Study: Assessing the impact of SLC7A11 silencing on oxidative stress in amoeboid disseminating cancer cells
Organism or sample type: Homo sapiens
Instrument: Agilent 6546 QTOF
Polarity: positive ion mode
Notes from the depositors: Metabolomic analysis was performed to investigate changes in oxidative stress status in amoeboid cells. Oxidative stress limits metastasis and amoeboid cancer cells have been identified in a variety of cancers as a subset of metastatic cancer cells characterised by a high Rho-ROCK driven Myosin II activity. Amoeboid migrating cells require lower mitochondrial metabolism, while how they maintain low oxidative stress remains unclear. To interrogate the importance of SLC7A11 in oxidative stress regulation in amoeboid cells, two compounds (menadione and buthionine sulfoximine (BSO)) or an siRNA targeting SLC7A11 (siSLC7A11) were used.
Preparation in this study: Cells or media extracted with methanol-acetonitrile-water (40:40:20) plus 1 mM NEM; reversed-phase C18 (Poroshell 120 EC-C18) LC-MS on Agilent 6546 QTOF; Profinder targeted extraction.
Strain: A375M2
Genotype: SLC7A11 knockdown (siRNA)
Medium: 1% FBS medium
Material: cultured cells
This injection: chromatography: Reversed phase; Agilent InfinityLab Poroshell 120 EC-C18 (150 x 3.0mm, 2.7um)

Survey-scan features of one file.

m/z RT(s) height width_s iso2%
977.269 677 5.9e3 13 -
1032.009 677 5.5e3 10 -
922.012 678 4.9e3 8 -
977.219 678 4.6e3 8 -
353.114 679 8.1e3 8 -
386.129 679 6.9e3 4 -
295.149 679 4.7e3 14 -
977.155 681 6.6e3 7 -
218.909 681 5.1e3 17 -
284.137 682 2.2e4 5 -
360.199 682 1.2e4 4 -
352.124 682 1.2e4 4 -
132.080 682 8.6e3 4 -
146.059 682 8.3e3 4 -
1062.776 682 5.2e3 13 -
144.080 682 4.9e3 4 -
109.942 683 7.0e3 31 -
218.938 683 6.4e3 30 -
118.064 683 5.8e3 4 -
118.946 683 5.6e3 25 -
846.697 684 5.0e3 10 -
180.929 685 2.0e4 42 -
450.807 685 1.4e4 11 -
126.935 685 9.9e3 39 -
136.930 685 8.3e3 36 -
304.885 685 8.0e3 22 -
102.942 685 7.9e3 22 -
118.927 685 7.4e3 136 -
440.858 685 6.5e3 33 -
326.867 685 5.9e3 14 -
670.730 685 5.2e3 10 -
566.841 686 2.2e4 12 -
242.915 686 1.3e4 16 -
456.824 686 1.1e4 35 -
258.880 686 1.0e4 18 -
626.767 686 8.0e3 31 -
282.891 686 7.6e3 30 -
648.750 686 7.0e3 19 -
264.897 686 6.5e3 12 -
478.805 686 5.6e3 8 -
376.891 686 5.5e3 28 -
846.682 686 5.0e3 5 -
414.841 686 4.9e3 7 -
434.841 687 1.9e4 30 -
140.949 687 1.3e4 24 -
372.868 687 1.2e4 14 -
218.888 687 1.1e4 33 -
588.822 687 1.0e4 211 -
632.783 687 9.2e3 29 -
410.815 687 8.9e3 19 -
394.849 687 6.9e3 26 -
236.909 687 6.4e3 14 -
654.765 687 6.1e3 24 -
396.884 687 6.0e3 13 -
742.804 687 5.3e3 8 -
648.757 687 4.9e3 10 -
780.749 687 4.8e3 9 -
180.062 687 4.6e3 11 -
374.903 688 1.4e4 135 -
352.932 688 5.9e3 17 -
824.706 688 4.8e3 14 -
604.787 689 9.5e3 26 -
580.042 689 8.6e3 5 -
558.053 689 7.4e3 4 -
229.139 689 6.2e3 8 -
374.914 689 6.1e3 27 -
169.096 690 2.1e4 5 -
749.991 690 1.2e4 6 -
596.010 690 9.9e3 6 -
536.081 690 7.8e3 5 -
136.041 690 7.5e3 5 -
396.895 690 7.5e3 26 -
771.970 690 7.5e3 4 -
793.954 690 5.3e3 5 -
181.930 690 4.7e3 7 -
127.085 691 5.1e3 4 -
444.070 691 5.0e3 4 -
110.008 691 4.9e3 19 -
269.134 691 4.8e3 5 -
445.360 692 1.6e4 5 -
249.155 692 7.2e3 27 -
240.147 693 1.6e4 5 -
158.082 694 1.4e4 4 -
132.079 694 1.3e4 6 -
146.059 694 9.0e3 6 -
144.079 694 8.6e3 4 -
117.056 694 6.7e3 4 -
263.136 694 6.3e3 4 -
143.072 694 5.5e3 4 -
130.064 695 1.4e4 5 -
103.053 695 1.3e4 4 -
337.123 696 8.8e3 5 -
214.926 698 1.2e4 10 -
180.063 699 6.7e3 5 -
632.785 699 6.0e3 23 -
275.104 701 1.6e4 5 -
1073.363 702 7.4e3 10 -
993.640 702 6.2e3 7 -
1174.951 702 5.2e3 9 -
1075.113 703 8.2e3 6 -
989.900 703 8.2e3 7 -
986.407 703 8.1e3 4 -
986.482 703 8.0e3 5 -
1076.533 703 6.5e3 13 -
1075.281 703 5.8e3 12 -
802.730 703 5.2e3 22 -
1073.194 704 1.0e4 14 -
1073.116 704 9.5e3 5 -
1071.620 704 9.3e3 10 -
1075.188 704 8.2e3 11 -
1170.677 704 7.4e3 7 -
1168.575 704 7.0e3 12 -
1071.370 704 7.0e3 10 -
1170.570 704 6.9e3 12 -
1073.518 704 6.8e3 9 -
345.186 705 9.7e3 9 -
989.107 705 8.7e3 16 -
1076.436 705 8.5e3 9 -
1074.941 705 7.7e3 8 -
1071.455 705 7.7e3 11 -
989.185 705 7.7e3 6 -
1073.280 705 7.6e3 18 -
1074.867 705 7.3e3 11 -
1071.195 705 6.9e3 12 -
922.006 705 6.9e3 6 -
1170.852 705 6.6e3 12 -
1073.024 705 6.6e3 10 -
1168.853 705 6.5e3 8 -
200.141 706 2.3e4 4 -
1071.440 706 9.3e3 9 -
1170.938 706 7.0e3 8 -
1170.661 706 6.9e3 11 -
1044.638 706 5.9e3 6 -
339.203 707 1.4e4 4 -
1168.953 707 6.3e3 7 -
134.070 712 1.4e4 5 -
239.086 712 1.0e4 4 -
126.935 712 5.1e3 7 -
186.056 714 1.7e4 6 -
1215.774 714 8.4e3 11 -
1217.352 714 6.7e3 11 -
1050.428 715 2.3e4 6 -
1120.187 715 2.2e4 8 -
1200.132 715 2.1e4 7 -
1200.275 715 2.1e4 6 -
1121.991 715 1.9e4 7 -
1050.490 715 1.9e4 7 -
1123.323 715 1.8e4 7 -
1292.368 715 1.7e4 5 -
1051.864 715 1.7e4 7 -
1292.603 715 1.7e4 6 -
1200.059 715 1.7e4 8 -
1201.843 715 1.6e4 9 -
1292.528 715 1.6e4 7 -
1051.989 715 1.6e4 7 -
1053.238 715 1.6e4 7 -
1203.341 715 1.5e4 7 -
1292.450 715 1.5e4 6 -
1294.143 715 1.5e4 5 -
1123.252 715 1.4e4 7 -
1050.178 715 1.4e4 8 -
1202.136 715 1.4e4 6 -
1121.520 715 1.3e4 8 -
1294.369 715 1.3e4 7 -
1293.986 715 1.2e4 8 -
1054.609 715 1.1e4 6 -
991.283 715 1.1e4 6 -
988.693 715 1.1e4 6 -
1203.701 715 1.1e4 5 -
1121.455 715 1.0e4 7 -
1295.907 715 1.0e4 5 -
1204.920 715 1.0e4 8 -
1202.275 715 1.0e4 5 -
1054.302 715 1.0e4 8 -
1202.074 715 9.8e3 6 -
991.399 715 9.8e3 4 -
1050.806 715 9.7e3 7 -
1204.836 715 9.7e3 9 -
990.165 715 9.4e3 7 -
1206.481 715 9.4e3 9 -
1052.053 715 9.3e3 4 -
1050.110 715 9.3e3 9 -
1124.914 715 8.8e3 7 -
1295.749 715 8.7e3 7 -
1200.772 715 8.7e3 7 -
1054.548 715 8.7e3 8 -
1062.675 715 8.6e3 8 -
1212.766 715 8.6e3 6 -
1137.589 715 8.5e3 7 -
1123.584 715 8.4e3 6 -
1214.413 715 8.4e3 4 -
988.932 715 8.3e3 4 -
1052.123 715 8.1e3 6 -
1065.360 715 8.0e3 8 -
1133.453 715 8.0e3 7 -
1063.989 715 7.8e3 8 -
1055.678 715 7.7e3 8 -
1205.125 715 7.6e3 6 -
1292.826 715 7.6e3 7 -
1295.596 715 7.5e3 5 -
